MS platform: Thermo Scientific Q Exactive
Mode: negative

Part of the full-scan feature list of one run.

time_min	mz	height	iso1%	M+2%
11.19	96.939	1.1e5	-	-
11.20	141.070	2.0e5	-	-
11.21	148.906	8.3e4	-	-
11.24	141.071	1.8e5	-	-
11.25	96.939	1.1e5	-	-
11.26	140.964	1.9e5	-	-
11.26	83.001	4.6e4	-	-
11.26	118.994	3.5e4	-	-
11.27	148.906	8.3e4	-	-
11.27	105.955	7.3e4	-	-
11.32	141.071	2.0e5	-	-
11.32	97.000	1.0e5	-	-
11.32	115.004	6.3e4	-	-
11.32	265.057	4.2e4	-	-
11.32	119.077	3.5e4	-	-
11.33	96.939	7.7e4	-	-
11.33	83.049	4.3e4	-	-
11.36	122.033	1.7e5	-	-
11.36	181.947	4.8e4	-	-
11.37	105.955	7.7e4	-	-
11.42	227.101	6.8e4	-	-
11.42	83.001	4.2e4	-	-
11.43	115.004	5.6e4	-	-
11.46	118.993	3.6e4	-	-
11.47	140.964	1.9e5	-	-
11.47	148.906	9.0e4	-	-
11.48	83.049	3.6e4	-	-
11.49	140.963	1.9e5	-	-
11.49	96.939	9.1e4	-	-
11.50	83.001	4.4e4	-	-
11.52	122.033	1.6e5	-	-
11.54	141.070	1.9e5	5	-
11.54	105.955	7.6e4	-	-
11.54	83.049	4.7e4	-	-
11.54	119.076	3.6e4	-	-
11.55	98.974	5.6e4	-	-
11.57	97.000	9.3e4	-	-
11.60	155.874	6.7e4	-	-
11.69	122.033	1.6e5	13	-
11.70	140.964	1.7e5	-	-
11.72	148.906	7.9e4	-	-
11.75	140.963	2.0e5	-	-
11.75	148.906	8.2e4	-	-
11.83	156.999	6.9e4	-	-
11.83	98.974	4.4e4	-	-
11.83	83.001	4.2e4	-	-
11.85	141.070	1.7e5	-	-
11.86	122.033	1.7e5	10	-
11.90	98.974	4.2e4	-	-
11.93	105.955	6.7e4	-	-
11.95	179.038	2.6e5	-	-
11.96	140.964	1.8e5	-	-
11.96	148.906	8.6e4	-	-
11.96	96.939	7.2e4	-	-
12.02	96.939	6.1e4	-	-
12.05	98.974	4.1e4	-	-
12.10	105.955	7.1e4	-	-
12.12	148.906	7.5e4	-	-
12.16	141.071	1.9e5	-	-
12.17	140.963	1.9e5	-	-
12.17	105.955	7.2e4	-	-
12.17	123.989	5.4e4	-	-
12.24	122.033	1.6e5	-	-
12.25	83.001	4.0e4	-	-
12.30	105.955	7.2e4	-	-
12.30	98.974	4.5e4	-	-
12.33	141.070	1.9e5	-	-
12.33	148.906	7.6e4	-	-
12.35	96.939	7.4e4	-	-
12.35	242.176	5.4e4	-	-
12.35	83.001	4.8e4	-	-
12.36	105.955	7.0e4	-	-
12.36	204.971	5.3e4	-	-
12.37	215.092	6.6e4	-	-
12.39	122.033	1.6e5	-	-
12.40	140.963	2.2e5	-	-
12.40	148.906	7.4e4	-	-
12.41	141.071	2.2e5	-	-
12.44	180.924	8.6e4	-	-
12.44	233.103	3.9e4	-	-
12.47	97.000	8.1e4	-	-
12.47	148.906	7.5e4	-	-
12.48	231.087	5.1e4	-	-
12.48	177.077	4.0e4	-	-
12.49	277.129	4.6e4	-	-
12.49	203.093	3.7e4	-	-
12.50	140.964	2.1e5	-	-
12.53	140.963	2.1e5	-	-
12.53	260.892	5.1e4	-	-
12.54	122.033	1.8e5	-	-
12.58	161.082	3.5e4	-	-
12.60	86.000	2.7e5	-	-
12.62	140.964	2.3e5	-	-
12.64	143.991	6.0e4	-	-
12.65	146.966	3.8e5	-	-
12.66	140.963	2.0e5	-	-
12.67	174.992	2.0e5	-	-
12.67	156.999	6.3e4	-	-
12.67	158.989	4.3e4	-	-
12.67	299.006	3.5e4	-	-
12.68	122.033	1.7e5	-	-
12.68	234.976	1.7e5	-	-
12.70	140.963	2.2e5	-	-
12.70	218.006	8.2e4	-	-
12.70	200.955	4.9e4	-	-
12.71	96.939	7.2e4	-	-
12.71	83.001	4.3e4	-	-
12.71	118.994	3.6e4	-	-
12.72	148.906	8.4e4	-	-
12.72	246.981	4.6e4	-	-
12.73	236.971	6.7e4	-	-
12.74	202.026	4.1e4	-	-
12.76	260.976	1.1e5	-	-
12.76	282.958	8.2e4	-	-
12.76	156.998	6.1e4	-	-
12.77	162.960	4.3e4	-	-
12.78	161.046	1.1e5	-	-
12.78	105.955	7.9e4	-	-
12.80	165.019	1.0e5	-	-
12.80	132.982	4.2e4	-	-
12.81	99.926	2.0e5	-	-
12.82	122.033	1.7e5	-	-
12.82	205.072	5.0e4	-	-
12.83	141.070	2.0e5	-	-
12.83	131.035	1.1e5	-	-
12.84	173.045	8.0e4	-	-
12.86	177.040	6.0e4	-	-
12.87	143.916	1.7e5	-	-
12.87	191.056	6.6e4	-	-
12.89	103.004	3.9e5	4	-
12.90	140.964	1.7e5	-	-
12.90	115.004	1.1e5	-	-
12.91	141.071	1.6e5	-	-
12.91	189.040	4.5e4	-	-
12.93	98.972	5.4e4	-	-
12.93	179.056	3.6e4	-	-
12.94	175.025	3.8e4	-	-
12.97	141.070	1.6e5	-	-
12.98	148.907	6.3e4	-	-
12.98	114.934	3.5e4	-	-
13.00	96.939	1.1e5	-	-
13.01	134.895	1.3e5	-	-
13.01	136.892	4.3e4	-	-
13.03	159.939	4.7e4	-	-
13.04	194.906	1.4e5	-	-
13.04	156.999	7.8e4	-	-
13.04	98.974	7.6e4	-	-
13.04	117.929	6.5e4	-	-
13.04	196.895	4.5e4	-	-
13.05	111.009	1.5e5	-	-
13.06	140.963	1.6e5	-	-
13.06	96.939	1.3e5	-	-
13.06	83.001	3.9e4	-	-
13.11	194.946	2.6e5	-	-
13.11	174.947	1.6e5	-	-
13.11	176.936	1.1e5	-	-
13.11	156.999	7.8e4	-	-
13.11	159.965	6.6e4	-	-
13.13	96.940	7.7e4	-	-
13.13	105.955	5.8e4	-	-
13.15	141.070	1.4e5	-	-
13.15	97.000	9.9e4	-	-
13.16	314.906	7.0e4	-	-
13.17	156.999	8.8e4	-	-
13.19	97.000	1.2e5	-	-
13.19	105.955	5.2e4	-	-
13.22	96.960	1.8e5	-	-
13.27	111.020	3.4e5	-	-
13.27	141.070	2.3e5	-	-
13.27	116.035	1.3e5	-	-
13.27	130.051	9.8e4	-	-
13.27	121.039	9.4e4	-	-
13.27	92.034	8.0e4	-	-
13.27	144.067	6.3e4	-	-
13.27	158.082	6.1e4	-	-
13.27	83.049	5.7e4	-	-
13.27	127.015	4.1e4	-	-
13.27	77.015	3.9e4	-	-
13.27	172.098	3.7e4	-	-
13.28	105.955	5.3e4	-	-
13.39	140.963	1.5e5	-	-
13.39	121.073	4.0e4	-	-
13.42	141.071	1.5e5	-	-
13.42	96.939	8.4e4	-	-
13.43	122.033	1.6e5	-	-
13.43	105.955	6.0e4	-	-
13.54	140.964	1.8e5	-	-
13.58	105.955	5.8e4	-	-
13.58	136.863	3.6e4	-	-
13.59	97.000	7.0e4	-	-
13.61	140.963	1.1e5	-	-
13.63	105.955	5.3e4	-	-
13.66	156.999	9.3e4	-	-
13.66	115.004	4.2e4	-	-
13.67	141.071	1.7e5	-	-
13.69	83.001	3.5e4	-	-
13.70	117.056	3.9e5	-	-
13.70	105.017	3.9e5	-	-
13.70	125.036	3.8e5	-	-
13.70	124.052	3.7e5	-	-
13.70	128.035	3.6e5	-	-
13.70	223.020	3.4e5	-	-
13.70	112.041	3.1e5	-	-
13.70	94.030	3.0e5	-	-
13.70	144.067	2.8e5	-	-
13.70	130.061	2.6e5	-	-
13.70	158.082	2.6e5	-	-
13.70	131.071	2.5e5	-	-
13.70	82.041	2.3e5	-	-
13.70	137.036	2.2e5	-	-
13.70	92.035	2.1e5	-	-
13.70	123.057	2.0e5	-	-
13.70	136.040	2.0e5	-	-
13.70	110.025	1.9e5	-	-
13.70	106.041	1.9e5	-	-
13.70	148.063	1.8e5	-	-
13.70	122.025	1.7e5	-	-
13.70	104.021	1.7e5	-	-
13.70	118.051	1.7e5	-	-
13.70	171.066	1.7e5	-	-
13.70	118.041	1.6e5	-	-
13.70	124.040	1.6e5	10	-
13.70	113.061	1.6e5	-	-
13.70	150.056	1.6e5	-	-
13.70	127.040	1.5e5	-	-
13.70	118.030	1.5e5	-	-
13.70	135.045	1.5e5	-	-
13.70	110.036	1.4e5	-	-
13.70	143.991	1.4e5	-	-
13.70	172.098	1.4e5	-	-
13.70	118.993	1.4e5	-	-
13.70	151.051	1.4e5	-	-
13.70	107.036	1.3e5	-	-
13.70	144.045	1.3e5	-	-
13.70	92.025	1.3e5	-	-
13.70	173.082	1.3e5	-	-
13.70	145.087	1.3e5	-	-
13.70	269.212	1.2e5	-	-
13.70	127.997	1.2e5	-	-
13.70	72.993	1.2e5	-	-
13.70	100.004	1.1e5	-	-
13.70	123.027	1.1e5	-	-
13.70	165.078	1.1e5	-	-
13.70	108.046	1.1e5	-	-
13.70	139.020	1.0e5	-	-
13.70	165.038	1.0e5	-	-
13.70	86.025	1.0e5	-	-
13.70	83.001	9.7e4	-	-
13.70	159.103	9.7e4	-	-
13.70	127.015	9.5e4	-	-
13.70	165.067	9.1e4	-	-
13.70	164.072	9.0e4	-	-
13.70	99.047	8.9e4	-	-
13.70	153.017	8.5e4	-	-
13.70	139.051	8.4e4	-	-
13.70	94.972	8.4e4	-	-
13.70	88.004	8.1e4	-	-
13.70	119.077	8.0e4	-	-
13.70	142.051	7.6e4	-	-
13.70	127.077	7.6e4	-	-
13.70	271.228	7.1e4	-	-
13.70	297.243	7.1e4	-	-
13.70	167.071	7.0e4	-	-
13.70	128.045	6.5e4	-	-
13.70	112.999	6.3e4	-	-
13.70	137.072	6.3e4	-	-
13.70	391.021	6.0e4	-	-
13.70	83.050	5.8e4	-	-
13.70	186.113	5.7e4	-	-
13.70	104.035	5.6e4	-	-
13.70	154.087	5.3e4	-	-
13.70	164.042	5.2e4	-	-
13.70	105.019	5.1e4	-	-
13.70	140.072	4.9e4	-	-
13.70	140.036	4.9e4	-	-
13.70	303.233	4.5e4	-	-
13.70	173.118	4.4e4	-	-
13.70	152.072	4.0e4	-	-
13.70	199.134	4.0e4	-	-
13.70	137.061	3.8e4	-	-
13.70	158.072	3.6e4	-	-
13.70	168.103	3.5e4	-	-
13.71	74.024	3.5e5	-	-
13.71	102.056	2.5e5	-	-
13.71	97.041	1.7e5	-	-
13.71	129.077	1.5e5	-	-
13.71	184.098	1.0e5	-	-
13.71	114.020	8.4e4	-	-
13.71	127.051	6.0e4	-	-
13.71	99.020	5.5e4	-	-
13.71	122.061	5.3e4	-	-
13.71	113.036	5.2e4	-	-
13.71	155.046	4.4e4	-	-
13.71	164.035	4.2e4	-	-
13.72	88.040	1.4e5	-	-
13.72	181.062	5.6e4	-	-
13.73	141.070	1.6e5	-	-
13.76	140.963	1.7e5	-	-
13.79	119.077	6.0e4	-	-
13.79	83.049	3.8e4	-	-
13.80	105.955	6.5e4	-	-
13.80	98.974	3.4e4	-	-
13.82	83.001	3.5e4	-	-
13.88	140.964	1.7e5	-	-
13.88	96.939	6.4e4	-	-
13.88	118.994	3.8e4	-	-
13.89	98.974	3.8e4	-	-
13.91	141.071	1.6e5	-	-
13.99	140.964	1.7e5	-	-
13.99	115.004	4.3e4	-	-
14.00	83.001	4.0e4	-	-
14.00	98.974	3.5e4	-	-
14.01	141.070	1.7e5	-	-
14.05	96.939	5.7e4	-	-
14.06	140.964	1.6e5	-	-
14.07	98.974	3.5e4	-	-
14.12	141.071	1.7e5	-	-
14.12	97.000	5.9e4	-	-
14.21	141.071	2.0e5	-	-
14.21	119.076	8.6e4	-	-
14.21	130.051	7.1e4	-	-
14.21	269.212	6.3e4	-	-
14.21	92.034	5.9e4	-	-
14.21	158.082	4.6e4	-	-
14.21	77.015	4.0e4	-	-
14.22	118.994	4.0e4	-	-
14.23	140.963	1.7e5	-	-
14.23	83.001	4.0e4	-	-
14.25	130.061	1.4e5	-	-
14.25	97.041	1.0e5	-	-
14.25	124.040	5.9e4	-	-
14.25	121.073	5.1e4	-	-
14.25	136.863	4.6e4	-	-
14.25	99.047	3.7e4	-	-
14.25	111.057	3.6e4	-	-
14.26	124.052	1.0e5	-	-
14.26	116.036	8.3e4	-	-
14.26	148.907	5.7e4	-	-
14.26	97.001	4.8e4	-	-
14.28	105.955	6.1e4	-	-
14.33	105.955	4.8e4	-	-
14.40	105.955	5.6e4	-	-
14.41	141.071	1.7e5	-	-
14.41	83.049	3.6e4	-	-
14.45	105.955	5.8e4	-	-
14.47	140.964	1.7e5	-	-
14.47	184.098	1.1e5	-	-
14.47	96.939	5.5e4	-	-
14.52	141.070	1.4e5	-	-
14.53	135.045	9.4e4	-	-
14.55	122.034	1.4e5	-	-
14.56	246.981	6.2e4	-	-
14.59	96.939	4.5e4	-	-
14.60	105.955	5.8e4	-	-
14.63	124.052	8.4e4	-	-
14.63	271.228	5.0e4	-	-
14.63	118.994	5.0e4	-	-
14.66	140.963	1.8e5	-	-
14.68	204.971	6.5e4	-	-
14.73	105.955	6.2e4	-	-
14.76	141.071	1.7e5	-	-
14.76	97.000	5.1e4	-	-
14.76	119.077	4.2e4	-	-
14.77	156.998	9.4e4	-	-
14.78	140.963	1.6e5	-	-
14.80	74.024	2.6e5	-	-
14.80	130.061	1.2e5	-	-
14.80	124.052	1.0e5	-	-
14.80	124.040	8.1e4	-	-
14.80	125.036	6.5e4	-	-
14.80	130.051	5.8e4	-	-
14.80	118.051	4.5e4	-	-
14.80	99.047	3.8e4	-	-
14.80	144.067	3.8e4	-	-
14.81	140.964	1.6e5	-	-
14.81	102.056	1.6e5	-	-
14.81	88.040	1.0e5	-	-
14.81	97.041	8.0e4	-	-
14.81	96.939	4.9e4	-	-
14.81	83.001	3.8e4	-	-
14.81	118.994	3.8e4	-	-
14.82	97.001	3.8e4	-	-
14.85	140.964	1.6e5	-	-
14.91	141.070	1.5e5	-	-
14.92	148.907	5.8e4	-	-
14.93	140.964	1.5e5	-	-
14.93	105.955	5.2e4	-	-
14.95	141.071	1.6e5	-	-
14.95	181.009	9.2e4	-	-
14.95	119.077	3.6e4	-	-
15.02	162.960	5.7e4	-	-
15.03	96.939	4.5e4	-	-
15.03	83.001	3.6e4	-	-
15.08	140.964	1.5e5	-	-
15.11	140.964	1.5e5	-	-
15.11	105.955	5.9e4	-	-
15.14	140.963	1.6e5	-	-
15.16	105.955	5.2e4	-	-
15.17	198.954	3.5e4	-	-
15.19	141.070	1.4e5	-	-
